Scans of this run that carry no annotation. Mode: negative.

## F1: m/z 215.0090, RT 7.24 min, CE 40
strong (>30%): 215.0099
medium (5-30%): 116.9942 144.0081 166.9913 194.9868
weak (<5%): 128.9943 147.0055 171.0194 175.0001 195.0051

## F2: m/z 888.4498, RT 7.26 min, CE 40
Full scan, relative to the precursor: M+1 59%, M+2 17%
strong (>30%): 78.9575 99.9242 196.8949 888.4438
medium (5-30%): 98.9474 115.9192 179.8915 281.2474 544.2128 828.4111

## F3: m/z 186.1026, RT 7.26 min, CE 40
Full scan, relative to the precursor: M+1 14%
strong (>30%): 186.1029
medium (5-30%): 116.9943 158.8919 170.0715
weak (<5%): 99.9246 125.0956 142.8961 145.0761 166.9917

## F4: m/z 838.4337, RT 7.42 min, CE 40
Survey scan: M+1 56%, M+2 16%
strong (>30%): 78.9575 196.8941 255.2332 838.4308
medium (5-30%): 99.9244 152.9945 179.8913 778.3925 778.5735 820.4268

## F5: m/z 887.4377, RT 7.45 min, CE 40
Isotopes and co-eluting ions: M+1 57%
strong (>30%): 78.9575 555.2031
medium (5-30%): 155.9021 196.0369 255.2339 511.2135 527.2075 557.8856 603.2107 795.4325

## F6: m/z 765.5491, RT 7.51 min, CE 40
strong (>30%): 78.9575 241.2175 255.2334 256.2365 303.2328 329.2490 330.2528 705.5302
medium (5-30%): 281.2493 304.2372

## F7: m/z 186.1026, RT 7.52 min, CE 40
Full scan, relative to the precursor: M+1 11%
strong (>30%): 186.1029
medium (5-30%): 170.0717
weak (<5%): 70.0603 78.1140 88.9700 92.9944 109.9879 116.9943 145.0760 158.8915

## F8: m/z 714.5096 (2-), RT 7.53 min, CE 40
strong (>30%): 253.2175 281.2483 714.5099
medium (5-30%): 279.2319
weak (<5%): 140.0095 306.1857 728.6616 799.4444

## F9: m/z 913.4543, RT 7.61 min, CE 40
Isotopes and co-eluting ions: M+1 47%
strong (>30%): 78.9575 581.2198
medium (5-30%): 155.9016 196.0372 270.9634 281.2492 537.2289 553.2203 603.2037 821.4518

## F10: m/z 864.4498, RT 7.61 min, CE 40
strong (>30%): 78.9575 196.8938 269.2486 327.2335 804.5529 864.4445
medium (5-30%): 99.9245 179.8913 281.2486 283.2427

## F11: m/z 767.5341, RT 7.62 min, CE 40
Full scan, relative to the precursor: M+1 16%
strong (>30%): 78.9577 282.2539 303.2319 304.2371 305.2395 306.2435 767.5290
medium (5-30%): 281.2499 283.2560 709.1115

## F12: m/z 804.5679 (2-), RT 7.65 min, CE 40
strong (>30%): 279.2321 280.2357 744.5482
medium (5-30%): 255.2328 256.2356 269.2474 281.2401 327.2333 743.5394
weak (<5%): 257.2401

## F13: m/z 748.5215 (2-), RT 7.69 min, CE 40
strong (>30%): 748.5224
medium (5-30%): 152.9944 255.2332 281.2481 282.2520 327.2328 328.2368 329.2410 688.5388
weak (<5%): 437.2868

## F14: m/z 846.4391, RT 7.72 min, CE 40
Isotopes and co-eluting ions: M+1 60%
strong (>30%): 78.9575 179.8907 196.8940 846.4440
medium (5-30%): 99.9242 115.9193 239.2387 502.2029 786.3967 828.4341

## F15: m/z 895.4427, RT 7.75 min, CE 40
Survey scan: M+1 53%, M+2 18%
strong (>30%): 78.9575 511.2095 539.2065
medium (5-30%): 155.9018 187.8915 436.2822 437.2859 493.2008 495.2141 803.4353

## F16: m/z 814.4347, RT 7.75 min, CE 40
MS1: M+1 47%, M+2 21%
strong (>30%): 78.9574 179.8911 196.8944 255.2331 279.2331 327.2338 814.4322
medium (5-30%): 307.2636 746.5148 754.3873

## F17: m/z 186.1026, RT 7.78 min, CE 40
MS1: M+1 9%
strong (>30%): 186.1028
medium (5-30%): 116.9948 170.0720
weak (<5%): 70.0583 70.9922 95.0595 99.9243 142.8974 158.8915 166.9911

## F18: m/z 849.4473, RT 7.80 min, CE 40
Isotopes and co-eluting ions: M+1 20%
strong (>30%): 78.9575
medium (5-30%): 152.9946 179.8917 198.8935 239.2370 297.2796 298.2826 762.5207 789.4080 831.4433

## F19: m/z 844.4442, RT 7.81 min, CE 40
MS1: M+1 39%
strong (>30%): 78.9575 97.9296 177.8966 194.9000 844.4491
medium (5-30%): 113.9247 139.9643 239.2389 500.2077 826.4398

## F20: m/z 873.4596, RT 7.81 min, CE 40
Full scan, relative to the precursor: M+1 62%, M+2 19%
strong (>30%): 78.9575 115.9193 873.4611
medium (5-30%): 99.9241 179.8917 180.8985 196.8938 236.9256 358.8199 855.4344

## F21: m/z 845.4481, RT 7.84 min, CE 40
strong (>30%): 78.9576 97.9298 177.8962 194.8998 845.4559
medium (5-30%): 113.9246 239.2381 500.2050 501.2097 785.4055

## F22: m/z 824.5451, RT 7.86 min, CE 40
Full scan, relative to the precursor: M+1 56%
strong (>30%): 283.2641 303.2329 824.5451
medium (5-30%): 78.9574 130.1132 191.2395 263.1428 302.8891 492.5991 516.4274

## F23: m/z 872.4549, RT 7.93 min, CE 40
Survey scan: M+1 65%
strong (>30%): 78.9575 99.9243 179.8913 196.8942 872.4539
medium (5-30%): 115.9194 265.2544 528.2191 812.4136 854.4462

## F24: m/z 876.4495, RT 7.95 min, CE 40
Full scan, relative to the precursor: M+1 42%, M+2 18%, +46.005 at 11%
strong (>30%): 78.9575 99.9243 196.8945 876.4515
medium (5-30%): 115.9192 152.9947 179.8913 269.2488 532.2132 816.4122

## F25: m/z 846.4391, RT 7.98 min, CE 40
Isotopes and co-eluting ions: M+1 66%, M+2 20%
strong (>30%): 78.9575 179.8913 196.8942 502.2034 846.4398
medium (5-30%): 99.9243 115.9194 239.2384 786.3948 828.4304

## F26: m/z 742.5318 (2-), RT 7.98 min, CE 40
strong (>30%): 279.2327 280.2359 281.2435 282.2514 742.5320
medium (5-30%): 140.0105 283.2540
weak (<5%): 196.0362 255.2342 479.2949

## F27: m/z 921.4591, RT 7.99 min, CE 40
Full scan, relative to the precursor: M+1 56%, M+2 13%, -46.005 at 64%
strong (>30%): 78.9575 565.2199
medium (5-30%): 140.0107 462.2943 463.3015 519.2158 521.2324 535.2139 537.2288 829.4478

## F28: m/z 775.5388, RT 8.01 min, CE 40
strong (>30%): 78.9575 284.2473 327.2338 328.2369 329.2407 330.2436 775.5394
medium (5-30%): 283.2414 285.2495 464.3025

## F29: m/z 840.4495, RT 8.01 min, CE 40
strong (>30%): 78.9575 269.2488 303.2329 780.5551 840.4476
medium (5-30%): 196.8939 279.2333 281.2493 494.3245 780.4054

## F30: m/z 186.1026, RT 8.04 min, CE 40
strong (>30%): 186.1028
medium (5-30%): 145.0764 170.0715
weak (<5%): 70.0582 76.9845 99.1177 116.9943 158.8920

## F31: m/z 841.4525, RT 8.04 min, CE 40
strong (>30%): 78.9575 269.2486 303.2330 304.2365 781.5599 841.4567
medium (5-30%): 99.9244 196.8945 270.2534 781.4249

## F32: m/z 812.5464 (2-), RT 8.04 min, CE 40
strong (>30%): 152.9948 283.2641 725.5142 812.5458
medium (5-30%): 303.2321 305.2484 419.2579 437.2685 441.2446 752.5530

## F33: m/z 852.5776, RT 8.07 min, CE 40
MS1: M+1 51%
strong (>30%): 255.2341 329.2493 792.5598
medium (5-30%): 78.9574 171.1604 276.6979 281.2480 343.0161 559.3672 716.9299

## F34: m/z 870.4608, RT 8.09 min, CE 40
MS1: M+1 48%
strong (>30%): 78.9575 177.8973 194.8998 870.4569
medium (5-30%): 97.9299 113.9246 265.2537 526.2260 810.4200 852.4557

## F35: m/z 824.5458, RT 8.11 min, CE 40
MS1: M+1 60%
strong (>30%): 283.2635 303.2328 824.5532
medium (5-30%): 78.9575 150.9562 337.7737 341.0435 348.0925 375.0208

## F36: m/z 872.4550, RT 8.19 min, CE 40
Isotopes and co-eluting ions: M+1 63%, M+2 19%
strong (>30%): 78.9575 99.9244 179.8914 196.8944 872.4540
medium (5-30%): 115.9193 401.2481 528.2187 812.4111 854.4427

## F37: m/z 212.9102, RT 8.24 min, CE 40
strong (>30%): 118.9229
medium (5-30%): 68.9941 144.9899 164.9961 192.9899 212.9106
weak (<5%): 112.9843 116.9945 173.0013 193.0081

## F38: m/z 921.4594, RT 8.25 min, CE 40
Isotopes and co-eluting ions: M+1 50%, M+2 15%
strong (>30%): 78.9575 565.2242
medium (5-30%): 155.9023 187.8913 214.9395 462.2979 463.3068 521.2363 537.2274 829.4555

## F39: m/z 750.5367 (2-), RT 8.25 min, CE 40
strong (>30%): 328.2374 750.5377
medium (5-30%): 140.0103 283.2427 284.2445 327.2327 329.2396 438.2967 439.3023 440.3062

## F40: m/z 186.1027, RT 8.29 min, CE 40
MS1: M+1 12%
strong (>30%): 186.1029
medium (5-30%): 99.9244 115.9193 116.9946 145.0761 170.0716
weak (<5%): 92.0724 92.9942 142.8972 166.9912

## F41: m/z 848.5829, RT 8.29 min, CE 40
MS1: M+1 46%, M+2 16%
strong (>30%): 78.9576 327.2331 788.5620
medium (5-30%): 99.9244 115.9193 283.2448 297.2800 355.9693 478.3270 762.0990

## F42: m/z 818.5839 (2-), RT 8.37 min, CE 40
strong (>30%): 279.2324 280.2360 758.5641
medium (5-30%): 269.2486 270.2518 281.2400 283.2666 327.2331 757.5599 818.5721

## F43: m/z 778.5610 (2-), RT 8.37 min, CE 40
strong (>30%): 255.2332 718.5411
medium (5-30%): 303.2326 329.2487
weak (<5%): 168.0415 269.2481 466.3320 492.3499 1363.7888

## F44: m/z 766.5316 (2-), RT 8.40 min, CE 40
strong (>30%): 279.2328 307.2641 766.5352
medium (5-30%): 255.2333 256.2363 257.2399 329.2491 330.2524 331.2549
weak (<5%): 140.0102

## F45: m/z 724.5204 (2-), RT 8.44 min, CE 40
strong (>30%): 303.2326 304.2359 305.2388 724.5212
medium (5-30%): 140.0102 437.2867 438.2881
weak (<5%): 260.2467 419.2755 436.2822

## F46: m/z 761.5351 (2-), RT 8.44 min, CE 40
strong (>30%): 281.2482 295.2629 761.5369
medium (5-30%): 152.9946 255.2341 269.2491
weak (<5%): 106.7436 195.9928 254.9968 480.6862

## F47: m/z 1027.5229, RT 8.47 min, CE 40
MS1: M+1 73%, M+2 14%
strong (>30%): 90.9226 90.9320 91.9299 149.9357 193.9263
medium (5-30%): 89.9242 93.9456 107.9249 109.9407 192.9286

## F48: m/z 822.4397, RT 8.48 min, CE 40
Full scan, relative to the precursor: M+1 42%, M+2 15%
strong (>30%): 78.9574 99.9241 196.8939 822.4410
medium (5-30%): 179.8911 239.2380 349.7738 375.2326 525.8409 722.7592

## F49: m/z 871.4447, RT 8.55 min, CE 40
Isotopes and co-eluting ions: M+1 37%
strong (>30%): 78.9575 539.2080
medium (5-30%): 139.9062 201.1066 436.2849 493.2004 506.8582 511.2089 645.0482 779.4301

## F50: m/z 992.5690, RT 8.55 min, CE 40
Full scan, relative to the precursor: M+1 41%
strong (>30%): 115.9193
medium (5-30%): 158.9745
weak (<5%): 99.9242 116.9272 751.4074

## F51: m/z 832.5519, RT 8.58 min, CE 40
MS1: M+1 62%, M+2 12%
strong (>30%): 283.2437 327.2335 832.5554
medium (5-30%): 59.9674 61.0188 78.9574 403.2641 478.5531 727.0010

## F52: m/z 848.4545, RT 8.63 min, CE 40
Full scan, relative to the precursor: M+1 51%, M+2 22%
strong (>30%): 78.9575 99.9242 196.8945 848.4584
medium (5-30%): 179.8914 239.2388 458.3698 788.4031 815.9762 830.4484

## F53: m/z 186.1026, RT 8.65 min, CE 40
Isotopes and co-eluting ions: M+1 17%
strong (>30%): 186.1030
medium (5-30%): 116.9941 158.8920 170.0713
weak (<5%): 92.9942 142.8976 145.0764 166.9913

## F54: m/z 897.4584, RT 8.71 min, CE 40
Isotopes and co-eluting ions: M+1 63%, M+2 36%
strong (>30%): 78.9574 539.2050
medium (5-30%): 187.8911 188.9019 263.9462 345.6935 438.9117 511.2103 565.2263 805.4544

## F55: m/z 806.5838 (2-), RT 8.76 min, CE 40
strong (>30%): 281.2484 282.2516 746.5637
medium (5-30%): 255.2329 256.2365 257.2406 283.2551 745.5591 806.5790
weak (<5%): 744.5543

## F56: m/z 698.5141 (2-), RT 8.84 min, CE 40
strong (>30%): 279.2325 698.5143
medium (5-30%): 255.2329 436.2829
weak (<5%): 140.0099 196.0365 239.2390 253.2171 281.2463 418.2735

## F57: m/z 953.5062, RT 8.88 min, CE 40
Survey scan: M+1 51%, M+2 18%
strong (>30%): 90.9221 90.9319 91.9299 107.9251 109.9407 149.9358 193.9256
medium (5-30%): 93.9458 192.9291 789.2458

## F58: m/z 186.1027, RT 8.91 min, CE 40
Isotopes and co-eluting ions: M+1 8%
strong (>30%): 186.1028
medium (5-30%): 116.9944 142.8966 158.8921 170.0711
weak (<5%): 92.9943 97.9298 99.9246 145.0767 166.9912

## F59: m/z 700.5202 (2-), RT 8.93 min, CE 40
strong (>30%): 279.2327 280.2362 281.2391 700.5215
weak (<5%): 127.0542 253.2189 255.2354 437.2886 438.2871 670.5583

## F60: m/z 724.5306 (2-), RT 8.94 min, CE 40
strong (>30%): 303.2327 724.5295
medium (5-30%): 438.2988
weak (<5%): 120.2250 140.0106 279.2330 420.2876 525.8347 602.8024 938.4886

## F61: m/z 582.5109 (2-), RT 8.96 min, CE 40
strong (>30%): 536.5063
medium (5-30%): 111.4641 117.1135 133.9655 179.5958 237.2232 280.2643 339.6361 373.1166 521.2385

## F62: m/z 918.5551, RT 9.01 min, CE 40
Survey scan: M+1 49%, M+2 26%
strong (>30%): 115.9194
medium (5-30%): 158.9746
weak (<5%): 99.9249 191.9750

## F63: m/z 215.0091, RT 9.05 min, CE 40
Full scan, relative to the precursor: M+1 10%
strong (>30%): 215.0101
medium (5-30%): 116.9942 144.0077 166.9917 194.9863 195.0064
weak (<5%): 92.9943 128.9942 171.1018 175.0002

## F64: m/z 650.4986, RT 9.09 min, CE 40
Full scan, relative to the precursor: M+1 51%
strong (>30%): 68.9942 112.9842
medium (5-30%): 87.1204 99.0542 215.1010

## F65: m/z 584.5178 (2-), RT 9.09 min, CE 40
strong (>30%): 538.5095
medium (5-30%): 128.2618 135.6086 190.8351 238.2275 282.2702 387.0040 553.3609 1125.4457

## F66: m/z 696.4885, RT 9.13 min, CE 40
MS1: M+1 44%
strong (>30%): 115.9194
medium (5-30%): 116.9273 158.9747
weak (<5%): 58.0807 71.0225 99.9239 102.8788

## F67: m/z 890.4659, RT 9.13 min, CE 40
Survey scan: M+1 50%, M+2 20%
strong (>30%): 78.9575 179.8912 283.2653 890.4623
medium (5-30%): 99.9244 115.9197 196.8941 546.2324 830.4183 872.4515

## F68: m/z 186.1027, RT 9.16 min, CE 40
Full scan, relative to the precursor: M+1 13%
strong (>30%): 186.1028
medium (5-30%): 116.9944 145.0754 170.0715
weak (<5%): 99.9244 141.9357 158.8916 166.9912

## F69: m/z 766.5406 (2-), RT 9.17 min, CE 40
strong (>30%): 255.2332 331.2647 766.5406
medium (5-30%): 140.0107 305.2496 331.2265 331.3044 452.2755
weak (<5%): 287.2740 913.3586

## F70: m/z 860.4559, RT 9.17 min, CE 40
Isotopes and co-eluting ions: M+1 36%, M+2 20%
strong (>30%): 78.9574 99.9242 179.8914 196.8942 516.2209 860.4552
medium (5-30%): 115.9196 327.3139 343.9557 485.5115

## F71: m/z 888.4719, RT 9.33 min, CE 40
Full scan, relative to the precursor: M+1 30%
strong (>30%): 78.9575 97.9299 177.8968 194.9005 870.4690 888.4658
medium (5-30%): 96.9584 178.9046 283.2644 544.2332

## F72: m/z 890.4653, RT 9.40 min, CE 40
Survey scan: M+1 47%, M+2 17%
strong (>30%): 78.9575 99.9243 196.8943 283.2643 890.4656
medium (5-30%): 115.9194 179.8913 546.2300 830.4218 872.4549

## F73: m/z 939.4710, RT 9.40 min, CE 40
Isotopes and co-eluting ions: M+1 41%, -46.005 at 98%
strong (>30%): 78.9575 583.2354
medium (5-30%): 192.1745 194.9901 196.0370 283.2653 480.3099 481.3130 539.2449 847.4619

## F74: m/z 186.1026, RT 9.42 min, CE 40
strong (>30%): 186.1027
medium (5-30%): 68.0985 70.0565 116.9943 133.8642 145.9915 170.0713

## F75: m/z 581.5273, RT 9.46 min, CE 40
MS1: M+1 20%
strong (>30%): 75.9621 77.9749 79.8942 124.0524 203.0291 208.8910 237.2017 248.0806 426.9213

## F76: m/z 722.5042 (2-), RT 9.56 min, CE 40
strong (>30%): 115.9193 158.9745
medium (5-30%): 99.9243 303.2344 516.5026 785.2767 1291.2212
weak (<5%): 196.7594 627.4142 928.8750

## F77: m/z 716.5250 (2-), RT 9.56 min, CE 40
strong (>30%): 255.2332 281.2483 716.5252
weak (<5%): 140.0103 196.0376 255.2070

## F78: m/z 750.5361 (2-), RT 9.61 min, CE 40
strong (>30%): 750.5390
medium (5-30%): 140.0103 255.2334 279.2332 283.2655 307.2659 329.2511 330.2521 331.2559 437.2871

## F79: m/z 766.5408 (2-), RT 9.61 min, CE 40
strong (>30%): 283.2636 303.2325 766.5420
medium (5-30%): 140.0105 259.2433 281.2474 305.2485 331.2657 480.3104
weak (<5%): 196.0374

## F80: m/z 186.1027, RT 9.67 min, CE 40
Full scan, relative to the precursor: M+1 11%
strong (>30%): 186.1029
medium (5-30%): 145.0757 170.0712
weak (<5%): 55.0533 97.9299 116.9944 118.9252 142.8969 158.8920 166.9912

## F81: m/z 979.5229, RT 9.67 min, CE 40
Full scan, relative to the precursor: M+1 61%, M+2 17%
strong (>30%): 90.9223 90.9320 91.9301 149.9357 193.9258
medium (5-30%): 93.9455 107.9250 109.9404 147.9201 192.9279

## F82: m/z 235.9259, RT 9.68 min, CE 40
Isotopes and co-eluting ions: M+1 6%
strong (>30%): 57.8062 70.2326 205.8791

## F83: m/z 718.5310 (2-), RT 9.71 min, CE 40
strong (>30%): 255.2331 256.2367 281.2484 282.2519 283.2547 718.5308
medium (5-30%): 257.2395
weak (<5%): 1041.2188 1189.9830

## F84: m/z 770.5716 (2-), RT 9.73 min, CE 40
strong (>30%): 279.2326 283.2640 770.5726
weak (<5%): 168.0420 224.0688 281.2484 508.3413

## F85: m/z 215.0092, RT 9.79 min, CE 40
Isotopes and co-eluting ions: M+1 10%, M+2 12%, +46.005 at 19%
strong (>30%): 215.0101
medium (5-30%): 116.9944 128.9940 144.0076 166.9919 194.9867 195.0063
weak (<5%): 126.9987 130.9939 175.0005

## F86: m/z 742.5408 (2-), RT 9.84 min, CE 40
strong (>30%): 281.2484 742.5400
weak (<5%): 196.0379 279.2351 478.2989

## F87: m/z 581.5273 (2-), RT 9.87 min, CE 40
strong (>30%): 243.0688 377.3145 535.5233 648.1584 927.4098 930.4701

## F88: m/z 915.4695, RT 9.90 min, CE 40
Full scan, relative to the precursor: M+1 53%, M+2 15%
strong (>30%): 78.9575 583.2338
medium (5-30%): 196.0373 270.9664 283.2645 288.9761 539.2441 555.2380 603.2043 823.4607

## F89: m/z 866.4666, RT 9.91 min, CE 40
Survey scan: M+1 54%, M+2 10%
strong (>30%): 78.9575 196.8943 283.2631 866.4664
medium (5-30%): 99.9242 115.9193 152.9949 179.8915 806.4233 848.4606

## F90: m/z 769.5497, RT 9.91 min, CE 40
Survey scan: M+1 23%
strong (>30%): 78.9572 283.2647 284.2670 285.2708 303.2325 304.2363 305.2404 769.5532
medium (5-30%): 140.0108 306.2425

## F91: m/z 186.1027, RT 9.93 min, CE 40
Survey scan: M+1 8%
strong (>30%): 186.1029
medium (5-30%): 116.9943 170.0718
weak (<5%): 70.0553 92.9943 125.0963 142.8973 145.0762 158.8927 166.9918

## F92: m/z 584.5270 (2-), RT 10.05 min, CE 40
strong (>30%): 538.5222
medium (5-30%): 95.3378 133.3125 153.6687 195.9199 198.3190 280.2626 518.5260

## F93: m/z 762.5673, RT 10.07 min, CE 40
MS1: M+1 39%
strong (>30%): 255.2333 329.2489 702.5475
medium (5-30%): 78.9576 368.1938 450.3051 564.9266 617.8335 710.7546
weak (<5%): 599.2767

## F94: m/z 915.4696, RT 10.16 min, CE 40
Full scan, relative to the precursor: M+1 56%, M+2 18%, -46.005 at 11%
strong (>30%): 78.9575 583.2346
medium (5-30%): 140.0106 196.0373 283.2641 481.3127 539.2466 555.2380 603.2028 823.4583

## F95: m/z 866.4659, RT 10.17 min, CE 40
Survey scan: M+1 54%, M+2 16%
strong (>30%): 78.9575 99.9242 179.8914 196.8944 283.2642 866.4661
medium (5-30%): 115.9194 141.9588 806.4254 848.4559

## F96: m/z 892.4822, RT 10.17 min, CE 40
strong (>30%): 78.9574 196.8948 297.2793 327.2332 832.5853 892.4817
medium (5-30%): 99.9245 115.9193 179.8915 283.2668

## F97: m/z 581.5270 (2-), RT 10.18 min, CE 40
strong (>30%): 92.4266 96.5934 339.8331 381.8356 514.6705 535.5239 1119.8010

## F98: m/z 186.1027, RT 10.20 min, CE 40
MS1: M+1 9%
strong (>30%): 186.1028
medium (5-30%): 115.9195 170.0714
weak (<5%): 92.9938 99.9243 116.9943 142.8983 145.0760 158.8916 166.9916

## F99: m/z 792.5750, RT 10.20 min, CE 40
strong (>30%): 283.2643 329.2491
medium (5-30%): 78.9575 140.0107 255.2331 303.2327 480.3104 732.5563
weak (<5%): 196.0377 285.2583

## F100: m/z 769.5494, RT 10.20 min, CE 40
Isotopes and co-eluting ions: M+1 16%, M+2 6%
strong (>30%): 78.9573 283.2646 284.2678 285.2707 303.2331 304.2353 305.2397 769.5583
medium (5-30%): 306.2429 354.9653

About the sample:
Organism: Mus musculus
Acquired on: Thermo Q Exactive Plus Orbitrap
Method: negative ion mode, reversed phase C18
Material: heart
Treatment: transverse aortic constriction
Genotype: Fgf21 floxed control (wild type)
Time: 3 days post-surgery
Sample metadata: surgery: TAC
Title: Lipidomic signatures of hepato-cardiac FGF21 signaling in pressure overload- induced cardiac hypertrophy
